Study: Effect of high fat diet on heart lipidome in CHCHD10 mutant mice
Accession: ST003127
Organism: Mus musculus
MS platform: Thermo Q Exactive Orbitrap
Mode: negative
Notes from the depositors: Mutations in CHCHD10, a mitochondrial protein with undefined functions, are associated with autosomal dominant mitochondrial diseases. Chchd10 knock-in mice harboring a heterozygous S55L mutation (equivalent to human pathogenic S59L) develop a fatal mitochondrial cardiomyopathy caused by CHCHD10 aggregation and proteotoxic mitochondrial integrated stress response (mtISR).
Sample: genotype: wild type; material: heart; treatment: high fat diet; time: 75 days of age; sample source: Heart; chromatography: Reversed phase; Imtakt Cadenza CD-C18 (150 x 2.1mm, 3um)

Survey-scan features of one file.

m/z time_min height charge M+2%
684.2990 6.64 4.6e5 1 9
719.2800 6.64 2.4e5 1 -
657.2798 6.64 1.4e5 1 -
592.3253 6.64 1.3e5 1 -
698.2402 6.64 1.2e5 - -
645.3357 6.64 1.1e5 1 -
797.2660 6.64 9.8e4 1 -
819.2570 6.64 6.8e4 - -
787.2680 6.64 6.7e4 - -
701.2469 6.64 6.3e4 - -
697.2901 6.64 6.1e4 - -
767.2348 6.64 5.6e4 - -
871.2710 6.64 5.4e4 - -
695.4292 6.66 1.6e5 1 -
511.3044 6.66 1.2e5 1 -
766.2276 6.66 6.4e4 - -
758.4237 6.66 5.6e4 - -
725.2664 6.66 5.4e4 - -
820.2726 6.66 5.0e4 - -
595.3198 6.68 3.7e5 1 6
459.2947 6.68 1.7e5 1 -
1124.6265 6.68 5.5e4 - -
681.2971 6.70 2.1e5 1 -
671.2683 6.70 1.1e5 1 28
281.2485 6.70 5.7e4 - -
550.3522 6.74 1.4e5 1 -
607.3197 6.74 5.4e4 - -
526.3522 6.76 5.0e5 1 5
548.3025 6.76 1.1e5 - -
475.2465 6.76 6.2e4 1 -
504.3105 6.78 1.3e5 1 -
689.3242 6.80 7.6e4 1 -
620.3592 6.84 1.1e5 1 -
421.2732 6.88 9.8e4 1 -
504.2717 6.90 5.8e5 1 4
521.2620 6.90 2.7e5 1 -
552.3682 6.90 2.2e5 1 7
572.2592 6.90 1.9e5 1 -
694.4313 6.90 1.2e5 - -
534.2613 6.90 1.2e5 1 -
